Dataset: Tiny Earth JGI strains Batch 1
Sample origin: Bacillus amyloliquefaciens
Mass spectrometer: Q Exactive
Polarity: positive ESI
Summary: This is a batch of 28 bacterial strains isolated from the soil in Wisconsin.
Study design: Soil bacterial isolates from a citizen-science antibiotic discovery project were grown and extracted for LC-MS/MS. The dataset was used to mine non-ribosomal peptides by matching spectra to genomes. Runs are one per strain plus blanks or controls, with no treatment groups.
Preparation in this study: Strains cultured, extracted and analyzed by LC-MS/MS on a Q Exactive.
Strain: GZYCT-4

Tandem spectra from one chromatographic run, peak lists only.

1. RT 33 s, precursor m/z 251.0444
30-100%	98.9760; 110.0720; 116.9865; 166.0618; 177.0075
10-30%	158.9965; 178.1349; 211.7709; 223.1564
0-10%	97.9818

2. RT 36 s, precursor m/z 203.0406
30-100%	119.0195; 161.0299; 179.0407
10-30%	101.0089; 137.0299; 146.9950; 160.9602; 166.9501
0-10%	184.9607; 189.0054

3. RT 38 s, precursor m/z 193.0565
30-100%	101.0089; 119.0193; 161.0298; 179.0404
10-30%	137.0298
0-10%	132.9586; 133.0349; 143.0191; 175.0455

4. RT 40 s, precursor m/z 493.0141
30-100%	104.9930; 247.0046
10-30%	186.9960; 329.0078
0-10%	268.9992

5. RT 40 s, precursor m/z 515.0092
30-100%	104.9930; 186.9960; 268.9992

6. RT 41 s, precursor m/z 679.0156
30-100%	104.9929; 186.9960; 268.9993
10-30%	433.0058
0-10%	351.0023

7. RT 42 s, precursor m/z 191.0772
30-100%	98.9760; 116.9865; 191.0773
10-30%	134.9969
0-10%	84.0815; 126.9383; 128.0712; 131.0021; 149.0126; 177.0078

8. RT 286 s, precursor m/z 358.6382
30-100%	317.0815; 335.0922
10-30%	70.0660; 98.9760; 285.0583; 298.1076; 303.0693; 313.1085; 327.1216; 336.1278

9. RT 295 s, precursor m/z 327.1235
30-100%	70.0660; 229.1553; 230.1590
10-30%	71.0693; 98.9760; 116.9866; 285.0587; 303.0696; 313.1079
0-10%	126.0555

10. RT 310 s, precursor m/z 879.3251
30-100%	317.0816; 359.0923
10-30%	335.0925; 377.1024; 559.1877
0-10%	299.0708; 698.4203

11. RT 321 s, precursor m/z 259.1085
30-100%	70.0660; 84.0816; 107.0498; 120.0813; 125.0715; 152.0585; 153.0663; 231.1134; 259.1080
10-30%	129.1026

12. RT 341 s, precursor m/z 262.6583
30-100%	116.0712; 120.0813
10-30%	70.0660

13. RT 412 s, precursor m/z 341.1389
30-100%	98.9760; 116.9864; 327.1235
10-30%	134.9969; 285.1127; 309.1123
0-10%	70.0660; 281.1180; 299.0920; 303.1236

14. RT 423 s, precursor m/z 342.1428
30-100%	70.0660; 229.1552
10-30%	86.0971; 183.1497
0-10%	211.1446

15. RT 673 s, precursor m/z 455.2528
30-100%	314.1733; 455.2523
10-30%	70.0660
0-10%	119.0863; 121.0645; 153.0286; 165.0905; 198.9876; 215.1672; 435.5095

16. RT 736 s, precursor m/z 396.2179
30-100%	119.0861; 145.1016; 169.1017; 182.1182; 187.1126; 215.1075; 396.2149
10-30%	95.0500; 105.0705; 136.1125

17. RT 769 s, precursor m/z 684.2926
30-100%	79.0550; 81.0708; 93.0707; 95.0862; 105.0705; 129.0704; 131.0860; 349.2172; 350.2203; 351.2233

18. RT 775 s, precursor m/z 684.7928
30-100%	67.0552; 79.0551; 81.0707; 93.0706; 129.0703; 131.0860; 169.1018; 350.2203; 351.2232; 369.2338

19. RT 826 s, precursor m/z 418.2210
30-100%	119.0861; 120.0895
10-30%	120.0820; 121.0928; 166.0867
0-10%	70.0660; 105.0706; 120.0661; 122.0961

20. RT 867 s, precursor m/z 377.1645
30-100%	335.1537
10-30%	317.1424; 353.1639
0-10%	377.1637

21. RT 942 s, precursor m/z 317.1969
30-100%	235.1187; 317.1971
10-30%	153.0402; 167.0195; 169.0352; 185.0302; 299.1860
0-10%	151.0246; 217.1080; 251.1136

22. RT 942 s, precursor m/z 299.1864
30-100%	153.0402; 167.0195; 169.0352; 185.0302; 235.1186
10-30%	151.0246; 251.1135; 299.1859
0-10%	135.0296; 217.1080

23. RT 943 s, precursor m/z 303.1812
30-100%	153.0038; 171.0145; 237.0979; 303.1814
10-30%	155.0195; 219.0877; 221.1029
0-10%	137.0086; 185.0303; 285.1699

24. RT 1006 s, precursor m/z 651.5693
30-100%	70.0661; 115.0871
10-30%	351.3012; 651.5660
0-10%	315.9363; 334.7871; 574.0543; 591.0656; 624.1700; 626.0516

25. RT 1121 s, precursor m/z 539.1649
30-100%	91.0581; 149.0452; 167.0559; 299.0621; 300.0627; 301.0593; 302.0594; 418.0361
10-30%	73.0476; 169.0527

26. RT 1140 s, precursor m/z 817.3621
30-100%	501.3045; 817.3642
10-30%	321.0347; 663.3602
0-10%	176.9924; 195.0032; 268.0829; 339.0483; 360.0977; 578.3528

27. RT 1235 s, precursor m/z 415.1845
30-100%	387.1520; 405.1628
10-30%	351.1280; 369.1411
0-10%	119.0861; 274.9760; 341.2367; 378.1469; 401.1669

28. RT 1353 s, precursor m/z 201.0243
30-100%	144.9979; 187.0086
10-30%	168.9980
0-10%	86.0973; 126.9874; 130.9822; 164.9530; 201.0242

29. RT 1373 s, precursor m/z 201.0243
30-100%	144.9979; 187.0086
10-30%	168.9979
0-10%	126.9872; 130.9823; 158.9637; 164.9530
